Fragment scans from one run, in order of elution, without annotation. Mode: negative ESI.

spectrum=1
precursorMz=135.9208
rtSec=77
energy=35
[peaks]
- 61.988 999
- 93.034 93
- 108.045 225
$$$$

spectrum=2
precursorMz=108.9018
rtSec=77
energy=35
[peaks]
- 67.030 999
- 72.242 539
- 74.861 727
- 102.074 536
$$$$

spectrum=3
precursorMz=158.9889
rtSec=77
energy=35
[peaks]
- 59.014 999
- 60.017 32
- 61.018 53
- 99.925 35
- 116.928 67
- 149.982 21
- 149.989 29
$$$$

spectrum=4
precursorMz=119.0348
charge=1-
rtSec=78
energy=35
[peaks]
- 59.014 999
$$$$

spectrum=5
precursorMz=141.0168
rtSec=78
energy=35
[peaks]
- 59.014 999
- 78.918 32
$$$$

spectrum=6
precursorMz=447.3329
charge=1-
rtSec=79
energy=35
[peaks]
- 59.013 20
- 61.988 21
- 78.918 22
- 78.958 32
- 127.112 20
- 154.808 18
- 157.122 43
- 158.113 16
- 171.138 17
- 177.209 19
- 183.138 35
- 188.855 16
- 213.149 42
- 223.170 26
- 235.064 19
- 239.894 21
- 251.201 27
- 259.735 17
- 346.894 17
- 447.332 999
$$$$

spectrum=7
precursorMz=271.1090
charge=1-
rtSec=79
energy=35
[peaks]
- 50.930 261
- 51.938 283
- 59.013 530
- 74.024 698
- 88.040 518
- 92.038 316
- 105.045 290
- 116.071 447
- 116.910 335
- 130.087 999
- 149.980 362
- 149.989 385
- 150.004 446
- 150.011 475
- 182.082 572
- 185.166 440
- 215.822 350
- 253.181 334
$$$$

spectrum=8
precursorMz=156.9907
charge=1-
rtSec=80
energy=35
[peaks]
- 59.014 999
$$$$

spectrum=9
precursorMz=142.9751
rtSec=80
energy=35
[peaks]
- 59.014 999
- 80.917 54
$$$$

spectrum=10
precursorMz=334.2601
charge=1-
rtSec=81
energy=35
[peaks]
- 88.040 999
- 89.989 521
- 96.858 584
- 108.902 707
- 149.991 620
- 149.999 690
- 162.839 675
- 166.835 599
$$$$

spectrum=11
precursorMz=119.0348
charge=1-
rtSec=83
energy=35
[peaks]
- 59.014 999
$$$$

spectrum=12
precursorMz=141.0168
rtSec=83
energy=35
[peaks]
- 59.014 999
- 78.919 59
$$$$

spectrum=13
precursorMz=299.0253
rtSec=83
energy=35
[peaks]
- 51.954 167
- 111.019 250
- 154.848 192
- 228.866 218
- 245.879 206
- 253.217 999
$$$$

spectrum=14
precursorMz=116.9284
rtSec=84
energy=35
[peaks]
- 59.013 58
- 71.050 43
- 73.029 39
- 73.892 24
- 99.925 999
- 116.928 668
$$$$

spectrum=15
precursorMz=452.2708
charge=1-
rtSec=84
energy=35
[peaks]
- 78.959 50
- 140.011 32
- 196.038 79
- 253.217 24
- 254.220 34
- 255.233 999
- 256.236 72
$$$$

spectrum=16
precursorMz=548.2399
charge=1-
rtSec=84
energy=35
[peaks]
- 110.898 117
- 196.037 73
- 253.217 999
- 366.681 65
- 450.262 385
- 451.263 62
- 472.193 59
$$$$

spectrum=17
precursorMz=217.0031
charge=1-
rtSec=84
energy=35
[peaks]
- 59.014 999
- 142.161 41
- 174.992 229
- 217.003 48
$$$$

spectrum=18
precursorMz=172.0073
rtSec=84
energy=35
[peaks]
- 50.905 376
- 83.930 362
- 93.873 317
- 130.087 999
$$$$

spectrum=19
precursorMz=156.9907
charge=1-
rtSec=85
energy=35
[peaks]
- 59.014 999
$$$$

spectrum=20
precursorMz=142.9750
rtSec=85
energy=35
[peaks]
- 59.014 999
- 80.916 36
$$$$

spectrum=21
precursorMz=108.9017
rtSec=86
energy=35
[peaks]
- 55.101 839
- 69.055 826
- 85.565 764
- 89.241 999
- 97.238 830
$$$$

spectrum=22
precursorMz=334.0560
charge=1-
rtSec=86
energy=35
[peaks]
- 71.018 105
- 84.015 121
- 92.928 146
- 98.017 139
- 108.902 700
- 110.899 999
- 149.915 120
- 149.980 179
- 149.987 145
- 150.001 230
- 150.007 166
- 246.152 137
$$$$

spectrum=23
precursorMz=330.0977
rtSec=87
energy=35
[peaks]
- 55.047 84
- 59.954 108
- 108.902 999
- 193.819 80
- 221.888 76
- 224.895 76
- 245.952 92
- 258.074 81
$$$$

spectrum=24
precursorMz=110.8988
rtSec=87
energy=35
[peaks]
- 57.133 991
- 57.845 903
- 74.017 999
- 88.195 973
$$$$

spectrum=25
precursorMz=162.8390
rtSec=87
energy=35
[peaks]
- 50.957 249
- 63.045 233
- 107.941 275
- 125.007 297
- 130.089 257
- 133.073 307
- 162.838 999
$$$$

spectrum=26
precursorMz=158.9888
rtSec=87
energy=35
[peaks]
- 59.014 999
- 60.017 42
- 61.018 64
- 116.928 61
$$$$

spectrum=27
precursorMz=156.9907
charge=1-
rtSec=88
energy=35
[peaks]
- 59.014 999
$$$$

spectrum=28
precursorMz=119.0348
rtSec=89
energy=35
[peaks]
- 59.014 999
$$$$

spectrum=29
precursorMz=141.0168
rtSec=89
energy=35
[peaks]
- 59.014 999
$$$$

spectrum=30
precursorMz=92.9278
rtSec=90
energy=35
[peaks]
- 59.013 999
- 65.014 540
- 66.760 490
- 70.759 447
- 73.394 587
- 83.217 439
- 88.223 398
- 89.634 449
$$$$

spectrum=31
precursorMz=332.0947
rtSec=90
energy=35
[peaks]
- 53.021 76
- 108.902 999
- 110.899 509
- 112.867 71
- 150.017 92
- 164.201 83
$$$$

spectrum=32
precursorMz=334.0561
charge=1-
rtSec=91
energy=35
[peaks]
- 70.079 120
- 73.045 107
- 76.045 108
- 85.894 125
- 92.927 158
- 108.902 671
- 110.899 999
- 112.896 238
- 205.858 130
- 230.013 112
- 294.069 136
- 313.139 113
$$$$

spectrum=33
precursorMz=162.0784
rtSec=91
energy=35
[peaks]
- 57.913 128
- 58.076 167
- 112.117 186
- 143.906 130
- 162.078 999
$$$$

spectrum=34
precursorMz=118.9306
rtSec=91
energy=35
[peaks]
- 59.014 999
$$$$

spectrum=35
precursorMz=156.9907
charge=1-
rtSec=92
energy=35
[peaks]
- 59.014 999
$$$$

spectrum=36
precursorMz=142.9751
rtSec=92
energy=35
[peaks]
- 59.014 999
$$$$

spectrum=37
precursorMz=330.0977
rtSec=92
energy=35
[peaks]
- 50.003 64
- 73.894 76
- 93.956 71
- 99.031 73
- 108.902 999
- 110.046 86
- 162.078 70
- 283.284 74
- 295.220 75
$$$$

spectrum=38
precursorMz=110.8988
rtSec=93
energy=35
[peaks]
- 52.994 999
- 67.046 996
$$$$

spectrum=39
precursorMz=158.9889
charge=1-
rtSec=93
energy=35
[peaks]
- 59.014 999
- 60.017 39
- 61.018 57
- 116.928 69
$$$$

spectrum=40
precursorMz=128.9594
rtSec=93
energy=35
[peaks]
- 53.214 779
- 54.417 908
- 54.562 891
- 65.932 959
- 72.118 999
- 74.257 897
- 86.879 915
- 96.717 815
$$$$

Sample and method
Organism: Vibrio cholerae
Instrument: Thermo Fusion Orbitrap
Material: bacterial cells
Strain: N16961 background
Method: hilic neg
Project: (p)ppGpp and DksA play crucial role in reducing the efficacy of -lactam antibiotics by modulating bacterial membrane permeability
